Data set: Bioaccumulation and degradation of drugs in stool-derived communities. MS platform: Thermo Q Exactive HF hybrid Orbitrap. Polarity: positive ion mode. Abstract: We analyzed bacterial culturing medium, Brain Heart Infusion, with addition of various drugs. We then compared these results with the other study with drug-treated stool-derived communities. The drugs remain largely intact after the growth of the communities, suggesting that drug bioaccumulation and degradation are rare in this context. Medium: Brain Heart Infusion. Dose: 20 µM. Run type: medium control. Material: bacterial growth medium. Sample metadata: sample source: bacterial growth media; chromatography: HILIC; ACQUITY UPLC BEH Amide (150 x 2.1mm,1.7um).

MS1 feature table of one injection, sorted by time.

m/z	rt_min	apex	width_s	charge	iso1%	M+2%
280.8186	2.32	8.7e5	2	-	-	-
294.2277	2.32	8.1e5	4	-	-	-
488.0964	2.32	6.9e5	3	-	-	-
554.3376	2.32	6.5e5	7	-	-	-
79.9902	2.32	6.2e5	3	-	-	-
587.3187	2.32	6.0e5	3	-	-	-
265.1118	2.33	3.6e6	3	-	-	-
173.1285	2.33	2.6e6	2	-	-	-
427.2189	2.33	1.8e6	3	-	-	-
459.8980	2.33	1.4e6	2	-	-	-
345.1844	2.33	1.4e6	2	-	-	-
543.8596	2.33	7.3e5	2	-	-	-
75.0323	2.33	7.1e5	2	-	-	-
558.3133	2.33	7.0e5	2	-	-	-
728.4068	2.33	5.4e5	3	-	-	-
378.1191	2.33	4.4e5	5	-	-	-
524.3078	2.33	1.9e6	3	-	-	-
195.1605	2.33	1.6e6	2	-	-	-
131.6775	2.33	1.4e6	4	-	-	-
431.2323	2.33	1.4e6	3	-	-	-
226.1299	2.33	1.4e6	2	-	-	-
469.1881	2.33	6.7e5	3	-	-	-
264.1108	2.33	5.6e5	3	-	-	-
441.2344	2.33	4.5e5	2	-	-	-
242.1612	2.34	1.3e6	4	-	-	-
334.1793	2.34	7.0e5	2	-	-	-
389.0282	2.34	6.5e5	2	-	-	-
295.1653	2.35	2.9e6	4	-	-	-
305.0665	2.35	1.6e6	2	-	-	-
332.2180	2.35	1.6e6	5	-	-	-
300.0416	2.35	1.4e6	2	-	-	-
359.2289	2.35	9.7e5	4	-	-	-
548.3075	2.35	7.1e5	1	-	-	-
607.3806	2.35	7.0e5	2	-	-	-
489.2702	2.35	6.3e5	3	-	-	-
366.2019	2.35	6.1e5	3	-	-	-
626.3085	2.35	6.1e5	3	-	-	-
330.1659	2.36	3.3e6	5	-	-	-
196.0968	2.36	1.6e6	2	-	-	-
711.3604	2.36	1.3e6	2	1	47	-
360.1917	2.36	1.3e6	2	-	-	-
550.7927	2.36	1.3e6	2	2	71	-
230.1521	2.36	9.8e5	2	-	-	-
370.1739	2.36	9.7e5	4	-	-	-
292.1654	2.36	8.5e5	2	-	-	-
765.4869	2.36	7.9e5	2	-	-	-
562.2897	2.36	7.5e5	2	-	-	-
391.2079	2.36	7.5e5	3	-	-	-
104.1072	2.36	4.3e5	3	-	-	-
233.0436	2.36	2.0e6	2	-	-	-
368.1220	2.36	1.6e6	3	-	-	-
588.3505	2.36	1.4e6	2	-	-	-
384.1896	2.36	9.8e5	2	-	-	-
669.3006	2.36	7.0e5	2	-	-	-
312.2031	2.36	6.2e5	2	-	-	-
213.1234	2.36	5.5e5	2	-	-	-
632.3475	2.36	5.1e5	2	-	-	-
340.1633	2.37	4.1e6	2	1	14	-
182.0812	2.37	3.4e6	2	-	-	-
144.1018	2.37	3.2e6	2	-	-	-
212.1394	2.37	2.2e6	2	-	-	-
270.1562	2.37	1.5e6	2	-	-	-
239.1138	2.37	1.1e6	2	-	-	-
204.1231	2.37	6.8e5	2	-	-	-
397.1849	2.37	5.5e5	2	-	-	-
463.2545	2.37	5.2e5	4	-	-	-
136.0616	2.37	4.5e5	2	-	-	-
100.1124	2.37	3.6e5	2	-	-	-
360.1320	2.38	2.7e6	2	-	-	-
209.1284	2.38	2.7e6	2	-	-	-
133.1077	2.38	2.5e6	3	-	-	-
318.2023	2.38	2.2e6	3	-	-	-
839.4492	2.38	2.0e6	2	-	-	-
356.1580	2.38	1.8e6	1	-	-	-
87.0938	2.38	1.8e6	2	-	-	-
358.1197	2.38	1.3e6	2	-	-	-
160.0968	2.38	1.3e6	2	-	-	-
227.1520	2.38	1.1e6	1	-	-	-
80.0499	2.38	1.1e6	1	-	-	-
479.2984	2.38	8.8e5	2	-	-	-
102.0916	2.38	6.8e5	2	-	-	-
286.1397	2.38	6.0e5	4	-	-	-
115.0756	2.38	5.7e5	2	-	-	-
326.2074	2.38	3.3e6	2	-	-	-
320.1634	2.38	3.1e6	2	-	-	-
132.0919	2.38	3.0e6	2	-	-	-
275.1714	2.38	3.0e6	2	-	-	-
461.2605	2.38	2.1e6	3	-	-	-
346.2341	2.38	2.1e6	3	-	-	-
591.2540	2.38	1.6e6	1	-	-	-
104.0708	2.38	1.4e6	3	-	-	-
859.3944	2.38	1.3e6	2	-	-	-
221.0920	2.38	1.1e6	1	-	-	-
547.2969	2.38	8.7e5	3	-	-	-
249.1268	2.39	4.1e6	3	-	-	-
329.1820	2.39	4.1e6	3	-	-	-
553.2982	2.39	3.3e6	2	-	-	-
821.4394	2.39	2.2e6	3	-	-	-
198.1237	2.39	1.3e6	3	-	-	-
462.3035	2.40	4.5e6	2	-	-	-
